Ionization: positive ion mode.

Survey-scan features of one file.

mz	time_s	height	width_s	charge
647.150	267	4.1e1	4	1
102.012	267	1.1e1	4	-
829.165	267	6.1e0	4	-
141.960	267	4.2e1	24	-
537.147	267	3.7e1	3	-
804.757	267	2.0e1	4	-
611.164	267	1.7e1	5	-
579.167	268	3.2e1	3	-
804.098	268	1.6e1	4	-
112.965	268	1.3e1	4	-
112.017	268	1.4e1	4	-
929.160	268	8.1e0	3	-
577.150	269	2.9e1	7	-
102.018	269	1.3e1	3	-
737.742	269	1.0e1	4	-
155.034	269	2.4e1	4	-
130.010	269	1.5e1	11	-
612.163	269	1.3e1	6	-
737.405	270	2.0e1	3	-
112.955	270	1.6e1	7	-
186.953	271	3.3e1	3	-
771.212	271	2.8e1	2	-
169.983	271	1.1e1	4	-
171.991	271	1.4e1	4	-
100.508	271	1.2e1	3	-
143.040	271	6.2e0	6	-
578.156	272	1.3e1	10	-
102.014	272	1.3e1	6	-
777.084	272	4.4e1	4	-
686.139	272	4.0e1	3	-
565.151	272	4.0e1	5	-
705.123	272	1.5e1	4	-
754.129	272	1.1e1	3	-
684.647	272	9.1e0	4	-
580.171	273	1.5e1	3	-
779.092	273	1.4e1	3	-
358.308	273	1.8e1	5	-
141.962	274	4.7e1	6	-
577.148	274	2.6e1	4	-
110.018	274	1.3e1	8	-
435.123	274	1.9e1	4	-
169.978	274	1.8e1	8	-
114.971	274	1.5e1	6	-
115.964	275	2.5e1	16	-
112.016	276	1.8e1	6	-
609.179	276	3.8e1	3	-
790.208	276	2.3e1	3	-
819.186	276	1.3e1	5	-
186.958	277	3.6e1	12	-
356.229	277	3.0e1	4	-
593.160	277	2.2e1	3	-
130.007	277	1.2e1	15	-
128.951	277	5.0e1	19	-
139.990	277	8.1e0	13	-
141.959	278	4.1e1	10	-
158.004	278	2.7e1	8	-
115.965	278	1.8e1	24	-
581.151	278	4.0e1	4	-
233.085	279	3.1e1	3	-
434.014	279	8.1e0	4	-
577.154	280	3.7e1	2	-
611.155	280	1.5e1	2	-
139.990	280	8.1e0	13	-
701.150	280	4.5e1	4	-
137.061	280	2.5e1	3	-
468.228	280	1.6e1	2	-
535.156	280	1.3e1	3	-
671.649	281	1.0e1	2	-
540.240	282	1.4e1	4	-
546.106	282	8.4e0	4	-
305.979	282	2.0e1	6	-
561.175	282	7.1e0	5	-
102.018	283	1.2e1	4	-
110.017	283	1.2e1	10	-
371.139	284	7.1e0	3	-
129.127	284	7.8e0	4	-
171.985	285	1.0e1	3	-
699.063	285	1.6e1	3	-
169.974	286	1.2e1	6	-
344.253	286	2.4e1	2	-
111.985	286	2.2e1	3	-
355.123	287	1.3e1	5	-
699.392	287	6.8e0	3	-
141.960	288	4.1e1	11	-
577.156	289	4.2e1	7	-
677.191	289	1.8e1	6	-
100.508	289	1.3e1	14	-
679.095	291	4.1e1	3	-
833.207	291	2.7e1	4	-
209.152	291	1.0e1	4	-
145.931	291	9.7e0	4	-
1625.329	292	3.3e1	3	1
815.194	292	3.1e1	3	-
1287.203	292	7.1e0	3	-
578.173	292	1.5e1	4	-
102.011	292	8.7e0	5	-
813.168	293	3.1e1	3	2
797.665	293	2.7e1	2	-
625.271	293	1.6e1	4	-
413.067	293	4.6e1	4	-
1595.312	294	5.1e1	3	-
626.303	294	2.4e1	3	-
154.990	295	9.1e0	6	-
156.969	295	1.0e1	4	-
111.521	295	9.3e0	9	-
112.961	296	1.3e1	8	-
677.197	296	1.5e1	4	-
207.067	297	3.2e1	3	-
111.985	297	2.0e1	6	-
517.139	298	7.1e0	6	-
577.145	298	4.5e1	6	-
707.237	298	1.0e1	6	-
186.958	299	4.5e1	20	-
355.113	299	4.5e1	5	-
581.141	299	2.9e1	2	-
145.933	299	1.5e1	4	-
549.046	299	1.0e1	5	-
624.270	300	4.5e1	10	-
110.020	300	1.5e1	5	-
171.989	300	1.5e1	3	-
126.959	300	7.1e0	3	-
594.265	301	2.6e1	5	-
510.233	301	2.4e1	4	-
671.187	302	3.4e1	4	-
515.182	302	1.9e1	3	-
115.969	302	1.8e1	6	-
546.119	302	1.7e1	3	-
569.320	302	3.5e1	5	-
158.002	303	3.1e1	9	-
835.235	304	1.1e1	4	-
184.982	304	1.0e1	4	-
100.507	305	1.4e1	8	-
112.022	305	1.4e1	4	-
171.992	305	1.2e1	4	-
127.040	306	2.3e1	4	-
425.201	306	1.8e1	4	-
479.122	307	3.2e1	4	-
130.007	307	1.5e1	7	-
347.079	307	1.4e1	4	-
103.043	308	1.5e1	4	-
351.067	308	1.1e1	5	-
112.015	308	2.1e1	11	-
114.971	308	1.6e1	14	-
191.150	309	2.1e1	3	-
596.155	309	1.4e1	5	-
143.956	309	1.4e1	7	-
111.518	310	6.1e0	7	-
773.212	311	2.9e1	4	-
110.018	311	1.8e1	27	-
145.928	311	1.2e1	6	-
102.016	311	1.5e1	9	-
186.960	312	4.7e1	6	-
336.187	312	2.6e1	5	-
503.186	313	2.2e1	3	-
115.965	313	1.8e1	17	-
143.043	313	9.1e0	5	-
117.935	313	8.2e0	4	-
111.984	314	2.7e1	17	-
139.983	314	1.0e1	5	-
208.945	314	9.1e0	5	-
176.976	314	6.1e0	4	-
209.152	314	6.1e0	4	-
327.124	314	2.0e1	2	-
594.269	314	1.0e1	4	-
761.262	315	2.3e1	2	-
145.932	315	1.6e1	4	-
341.140	315	1.0e1	5	-
141.960	316	4.8e1	22	-
105.032	316	3.1e1	3	-
100.510	316	1.3e1	3	-
772.219	316	1.3e1	6	-
873.199	316	1.2e1	3	-
892.171	317	3.4e1	4	-
169.977	317	1.6e1	7	-
186.957	317	4.1e1	3	-
831.188	318	2.7e1	3	-
592.047	318	5.0e1	5	-
522.248	318	3.5e1	4	-
495.457	318	2.7e1	3	-
757.170	318	2.4e1	4	-
633.086	319	2.8e1	4	-
332.084	319	1.9e1	3	-
509.135	319	1.5e1	3	-
565.164	319	7.1e0	4	-
141.958	321	3.9e1	8	-
102.011	321	1.3e1	6	-
860.183	321	1.2e1	2	-
114.975	321	9.1e0	3	-
195.136	322	2.1e1	3	-
351.067	322	1.9e1	3	-
133.102	322	1.2e1	3	-
111.989	323	2.1e1	3	-
112.016	323	2.4e1	8	-
112.962	324	1.3e1	6	-
139.025	324	6.1e0	4	-
836.268	324	1.7e1	3	-
115.968	324	1.6e1	6	-
100.508	325	1.5e1	18	-
111.982	325	2.5e1	12	-
159.962	326	1.2e1	5	-
